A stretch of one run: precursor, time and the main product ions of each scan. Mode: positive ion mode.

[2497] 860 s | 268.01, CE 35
peaks = [(136.03, 100), (137.02, 7)]

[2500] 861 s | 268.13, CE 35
peaks = [(136.00, 100), (137.01, 7)]

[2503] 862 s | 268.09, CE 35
peaks = [(135.99, 100), (137.02, 7)]

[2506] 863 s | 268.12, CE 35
peaks = [(136.04, 100), (137.03, 7)]

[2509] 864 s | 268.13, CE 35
peaks = [(136.01, 100), (137.03, 6)]

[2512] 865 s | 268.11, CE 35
peaks = [(136.04, 100), (137.08, 7)]

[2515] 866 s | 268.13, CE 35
peaks = [(136.00, 100), (137.10, 7)]

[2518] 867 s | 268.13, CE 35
peaks = [(136.01, 100), (137.01, 6)]

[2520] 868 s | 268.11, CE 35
peaks = [(136.04, 100), (137.14, 7)]

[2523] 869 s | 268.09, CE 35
peaks = [(136.01, 100), (137.09, 6), (250.09, 2)]

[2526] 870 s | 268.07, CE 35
peaks = [(136.00, 100), (137.13, 6), (250.15, 3)]

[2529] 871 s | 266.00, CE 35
peaks = [(249.00, 100)]

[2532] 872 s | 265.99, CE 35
peaks = [(249.05, 100)]

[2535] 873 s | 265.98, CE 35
peaks = [(249.11, 100)]

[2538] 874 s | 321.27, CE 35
peaks = [(256.73, 100), (130.13, 70), (312.49, 38), (289.69, 26), (313.15, 14), (247.66, 11), (257.64, 7), (280.58, 7), (276.43, 4), (279.13, 4), (303.17, 4), (191.09, 4), (131.15, 3), (238.47, 3)]

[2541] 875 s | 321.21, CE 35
peaks = [(256.53, 100), (130.08, 82), (312.53, 64), (257.30, 37), (289.63, 27), (313.38, 14), (247.70, 13), (290.56, 8), (193.07, 7), (238.60, 6), (281.15, 5), (280.45, 5), (131.12, 4), (198.10, 4)]

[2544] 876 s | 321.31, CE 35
peaks = [(256.57, 100), (129.99, 84), (312.53, 52), (257.38, 34), (289.61, 30), (313.47, 19), (238.76, 10), (290.57, 8), (247.63, 8), (248.49, 7), (280.67, 7), (191.15, 4), (193.00, 4), (303.29, 3)]

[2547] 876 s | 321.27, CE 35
peaks = [(256.70, 100), (130.07, 65), (312.77, 39), (289.73, 22), (312.13, 20), (257.63, 13), (247.68, 7), (313.70, 6), (290.75, 5), (280.59, 5), (131.10, 5), (238.70, 5), (193.19, 4), (276.40, 4)]

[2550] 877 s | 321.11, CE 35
peaks = [(256.65, 100), (129.99, 85), (312.44, 51), (289.63, 19), (313.25, 14), (257.68, 11), (247.69, 9), (280.65, 7), (238.83, 6), (231.05, 4), (303.45, 4), (276.39, 4), (131.10, 4), (191.19, 3)]

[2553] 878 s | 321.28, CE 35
peaks = [(256.68, 100), (130.05, 69), (312.48, 47), (289.71, 23), (313.41, 14), (238.60, 11), (257.78, 10), (247.68, 5), (193.20, 4), (290.69, 4), (302.11, 4), (131.06, 3), (191.13, 3), (276.77, 3)]

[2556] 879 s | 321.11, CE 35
peaks = [(256.61, 100), (130.03, 87), (312.69, 76), (257.30, 34), (289.63, 28), (290.29, 7), (130.99, 7), (238.51, 6), (276.72, 5), (198.09, 4), (247.45, 4), (193.13, 4), (280.80, 3), (191.16, 3)]

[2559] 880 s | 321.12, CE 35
peaks = [(256.75, 100), (130.03, 64), (312.54, 44), (289.65, 29), (313.36, 12), (257.90, 11), (280.70, 9), (238.65, 7), (247.75, 5), (248.85, 4), (290.77, 4), (303.88, 3), (192.92, 3), (131.08, 3)]

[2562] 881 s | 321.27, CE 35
peaks = [(256.71, 100), (130.03, 85), (312.57, 58), (289.66, 26), (313.41, 21), (257.78, 8), (280.64, 8), (238.64, 6), (247.70, 6), (290.61, 4), (191.09, 4), (303.44, 3), (230.95, 3), (193.22, 3)]

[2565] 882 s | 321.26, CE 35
peaks = [(256.70, 100), (129.98, 67), (312.50, 48), (289.67, 16), (313.29, 14), (257.65, 10), (238.61, 5), (247.52, 4), (276.60, 4), (193.05, 4), (280.65, 3), (281.27, 3), (231.07, 3), (303.52, 3)]

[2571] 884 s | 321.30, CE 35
peaks = [(256.72, 100), (130.10, 71), (312.47, 54), (289.68, 28), (257.71, 16), (313.28, 12), (247.78, 10), (238.69, 7), (280.76, 5), (276.47, 4), (131.01, 4), (231.09, 3), (290.64, 3), (191.10, 3)]

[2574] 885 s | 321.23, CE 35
peaks = [(256.67, 100), (130.13, 65), (312.49, 41), (289.70, 23), (313.20, 15), (257.71, 7), (238.64, 6), (303.49, 5), (130.98, 5), (280.72, 4), (276.81, 4), (247.55, 3), (198.15, 2), (290.62, 2)]

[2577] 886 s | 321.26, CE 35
peaks = [(256.71, 100), (130.02, 64), (312.46, 55), (289.79, 26), (313.34, 13), (238.65, 7), (257.75, 7), (280.56, 6), (276.86, 6), (131.10, 5), (314.29, 3), (247.76, 3), (231.10, 3), (303.42, 2)]

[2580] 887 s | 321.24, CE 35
peaks = [(256.66, 100), (130.12, 67), (312.76, 47), (289.67, 22), (257.65, 11), (312.05, 7), (247.67, 7), (313.66, 6), (131.00, 4), (303.26, 4), (280.78, 4), (238.76, 4), (193.17, 3), (231.10, 2)]

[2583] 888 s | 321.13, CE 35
peaks = [(256.69, 100), (130.03, 64), (312.47, 34), (289.59, 22), (257.61, 13), (313.35, 9), (247.60, 7), (290.46, 6), (280.44, 6), (238.67, 4), (231.00, 4), (276.58, 3), (193.05, 3), (303.28, 3)]

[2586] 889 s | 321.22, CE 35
peaks = [(130.00, 100), (256.68, 97), (312.45, 54), (289.68, 26), (313.29, 17), (247.65, 11), (257.65, 10), (280.47, 10), (131.12, 8), (304.08, 7), (276.47, 6), (303.08, 5), (290.64, 5), (191.11, 5)]

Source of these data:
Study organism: Lotus japonicus
Instrument: LTQ-FT (Thermo Fisher Scientific)
Sample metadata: ecotype: B-129; organism: Lotus japonicus; tissue: stem
Data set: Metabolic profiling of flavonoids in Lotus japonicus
